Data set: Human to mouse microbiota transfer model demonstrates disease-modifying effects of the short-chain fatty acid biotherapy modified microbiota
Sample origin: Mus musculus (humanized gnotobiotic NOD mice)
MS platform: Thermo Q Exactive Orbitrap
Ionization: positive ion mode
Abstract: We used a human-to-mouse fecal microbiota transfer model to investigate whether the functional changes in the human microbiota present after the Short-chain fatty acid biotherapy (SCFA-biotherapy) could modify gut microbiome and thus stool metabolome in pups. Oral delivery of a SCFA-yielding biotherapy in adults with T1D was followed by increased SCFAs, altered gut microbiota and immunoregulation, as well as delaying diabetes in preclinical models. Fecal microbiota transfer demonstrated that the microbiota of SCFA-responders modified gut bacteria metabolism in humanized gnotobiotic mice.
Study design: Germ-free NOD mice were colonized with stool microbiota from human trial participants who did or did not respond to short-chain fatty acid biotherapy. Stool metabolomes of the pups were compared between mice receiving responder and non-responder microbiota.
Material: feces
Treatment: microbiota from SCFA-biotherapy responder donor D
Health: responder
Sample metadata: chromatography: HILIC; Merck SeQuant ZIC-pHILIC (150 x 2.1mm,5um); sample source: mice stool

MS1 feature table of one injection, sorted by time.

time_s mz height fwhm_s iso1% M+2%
931 118.1006 1.1e6 4 - -
932 277.1400 1.8e6 17 - -
932 262.1039 1.3e6 26 - -
932 327.1548 1.3e6 25 - -
932 406.2191 1.2e6 16 - -
933 128.0708 4.1e6 26 - -
933 276.1668 2.1e6 19 - -
933 129.0549 1.9e6 23 - -
933 248.1611 1.2e6 16 - -
933 163.9783 1.1e6 14 - -
934 272.1595 2.8e6 17 - -
934 224.0670 1.6e6 14 - -
934 305.1337 1.2e6 16 - -
934 273.1201 1.1e6 16 - -
935 205.1190 4.1e6 16 15 -
935 283.1411 2.1e6 16 - -
935 191.0669 1.4e6 16 - -
936 184.0281 2.1e6 13 - -
936 285.1445 1.9e6 15 - -
936 336.1407 1.3e6 16 - -
938 418.2311 1.4e6 13 - -
938 316.1874 1.3e6 19 - -
938 299.1604 1.1e6 16 - -
938 257.1249 1.0e6 21 - -
939 337.1610 2.5e6 20 26 -
939 197.0564 2.4e6 14 - -
939 452.2147 1.7e6 17 - -
939 231.0981 1.5e6 16 - -
939 304.1509 1.1e6 19 - -
939 397.2338 1.1e6 10 - -
940 238.0927 1.3e6 33 - -
940 241.1188 1.3e6 21 - -
940 288.1194 2.0e6 17 - -
940 297.0965 2.0e6 13 - -
940 262.1404 1.7e6 16 - -
941 264.6193 2.1e6 17 38 -
941 218.1221 1.7e6 21 - -
941 382.1717 1.2e6 23 - -
941 340.1878 1.0e6 31 - -
942 150.0765 3.7e6 16 - -
942 246.1090 2.4e6 17 - -
943 195.0295 1.9e6 15 - -
943 206.1030 1.6e6 20 - -
943 408.1660 1.2e6 19 29 -
944 296.0983 2.4e6 22 - -
944 117.0549 1.2e6 14 - -
944 348.0706 1.2e6 13 - -
944 437.1892 1.1e6 24 - -
944 434.2129 1.1e6 17 - -
944 202.0482 1.0e6 17 - -
945 398.1331 4.4e6 16 - -
946 360.1768 3.6e6 23 - -
946 168.0789 3.3e6 53 - -
947 323.1455 3.9e6 34 - -
947 342.1663 2.7e6 19 - -
947 324.1295 1.8e6 25 - -
947 234.1344 1.6e6 41 - -
948 290.0877 1.4e6 24 - -
948 300.1921 1.2e6 13 - -
948 479.2510 1.1e6 13 - -
949 458.2252 1.1e6 9 - -
950 367.1144 2.3e6 16 29 -
950 242.1252 1.5e6 15 - -
951 317.1459 1.8e6 14 - -
951 244.2024 1.5e6 22 - -
951 389.1178 1.1e6 17 - -
952 311.1608 4.6e6 17 - -
952 198.0856 2.8e6 15 - -
952 269.1865 1.8e6 40 - -
952 193.1636 1.5e6 18 - -
952 233.1250 1.3e6 15 - -
952 491.2483 1.1e6 99 - -
952 177.1004 1.1e6 13 - -
953 305.1475 2.0e6 21 - -
953 321.0662 2.0e6 17 26 -
953 330.1188 1.8e6 18 - -
954 296.1609 1.6e6 16 - -
954 209.1403 1.6e6 13 - -
954 641.1251 1.3e6 14 - -
955 113.0711 1.9e6 17 - -
955 246.1273 1.5e6 103 - -
955 339.1545 1.3e6 14 - -
956 298.1042 3.0e6 27 17 -
956 303.1185 1.6e6 18 24 -
956 216.0570 1.6e6 16 - -
956 614.3018 1.0e6 29 - -
956 110.0572 9.6e5 15 - -
957 127.0687 3.3e6 16 - -
957 324.1921 1.7e6 17 - -
958 370.1733 2.3e6 17 - -
958 278.1868 1.0e6 22 - -
959 332.1569 2.0e6 15 19 -
959 261.1564 1.5e6 15 - -
959 261.1198 1.1e6 17 - -
960 267.1351 1.5e6 16 30 -
960 382.0834 1.1e6 34 - -
961 351.1767 2.6e6 42 - -
961 464.2003 1.2e6 17 26 -
961 276.1674 1.2e6 19 - -
961 390.2003 9.9e5 23 - -
962 316.1596 4.3e6 29 15 -
962 341.1226 2.0e6 14 - -
963 253.1188 1.0e6 13 - -
963 358.2092 9.9e5 18 - -
963 375.1765 5.2e6 18 29 -
963 233.1501 2.5e6 15 - -
963 310.1768 2.5e6 18 - -
963 472.2086 2.2e6 37 - -
963 398.1919 1.5e6 17 - -
963 343.1733 1.4e6 14 - -
963 294.1307 1.3e6 24 - -
964 326.0496 4.3e6 113 - -
964 260.1360 2.0e6 15 - -
965 427.2448 4.3e6 20 - -
965 319.1619 3.4e6 18 20 -
965 307.0962 2.0e6 17 - -
965 271.1286 1.6e6 14 - -
965 289.1149 1.1e6 18 - -
966 492.1935 1.5e6 47 - -
966 289.0959 1.1e6 44 - -
967 295.1658 1.2e6 14 - -
968 257.1503 2.1e6 20 - -
968 286.1768 1.1e6 15 - -
968 351.0693 1.1e6 26 - -
968 283.1409 1.1e6 12 - -
969 270.1454 1.4e6 21 - -
969 353.2074 1.1e6 15 - -
969 428.2476 1.1e6 21 - -
970 94.9298 3.6e6 18 - -
970 261.1448 1.1e6 14 - -
971 361.1571 1.9e6 19 - -
971 291.1543 1.5e6 22 - -
972 407.2295 4.1e6 18 25 -
973 329.1720 4.7e6 16 25 -
973 98.0602 1.7e6 14 - -
973 417.1864 1.6e6 24 - -
974 338.1840 2.4e6 14 17 -
974 171.1497 1.2e6 24 - -
975 372.1168 1.2e6 23 - -
975 192.1390 1.1e6 118 - -
975 343.1600 1.0e6 11 - -
976 304.1875 3.2e6 16 16 -
978 334.1614 4.5e6 21 - -
978 404.2148 2.5e6 31 - -
978 463.2046 1.3e6 63 - -
980 271.1408 4.0e6 17 28 -
980 241.0318 1.4e6 12 - -
981 172.0722 1.6e6 15 - -
982 197.0985 1.5e6 15 - -
983 289.1504 2.7e6 17 - -
984 262.1520 1.6e6 17 - -
984 285.1570 1.4e6 20 - -
984 282.1936 1.1e6 28 - -
985 267.1347 1.7e6 17 - -
985 421.2451 1.1e6 18 - -
986 205.9857 1.5e6 19 - -
986 304.1622 1.3e6 14 - -
986 234.1089 1.0e6 22 - -
987 264.0720 2.1e6 17 - -
988 262.1402 3.9e6 15 - -
988 278.0876 1.4e6 25 - -
988 300.0958 1.0e6 14 - -
988 180.0872 4.7e6 50 - -
988 152.0559 9.9e5 14 - -
989 261.0489 1.6e6 17 - -
990 262.0501 1.1e6 14 - -
991 329.0984 2.5e6 14 - -
991 258.1453 1.5e6 20 - -
991 317.1468 1.3e6 34 - -
992 335.1010 1.2e6 16 - -
993 96.9279 1.6e6 45 - -
993 377.1546 1.3e6 15 25 -
994 301.1167 1.4e6 19 - -
994 246.1092 1.2e6 15 - -
994 204.1348 1.1e6 17 - -
995 253.1189 1.2e6 15 24 -
996 276.1549 1.7e6 16 - -
999 413.2289 1.2e6 13 20 -
1000 393.2140 2.9e6 16 22 -
1000 491.3005 2.4e6 68 - -
1003 160.9018 5.1e6 64 - -
1003 543.1337 3.8e6 42 - -
1004 344.1819 1.3e6 23 - -
1006 194.8776 1.1e6 57 - -
1007 178.8740 3.1e6 41 - -
1007 132.1022 2.1e6 25 - -
1007 717.4681 1.6e6 79 - -
1008 202.1319 4.2e6 15 21 -
1008 205.1193 1.4e6 25 - -
1009 392.1755 4.8e6 16 - -
1009 257.0904 3.3e6 14 11 11
1009 310.1767 1.7e6 14 23 -
1009 367.2060 1.2e6 29 - -
1010 403.2558 9.9e5 16 - -
1010 247.1048 1.5e6 15 - -
1011 160.1336 1.0e6 21 - -
1012 359.1676 2.7e6 25 - -
1012 220.1382 2.1e6 13 - -
1012 347.2294 2.1e6 16 22 -
1013 448.2047 4.6e6 21 - -
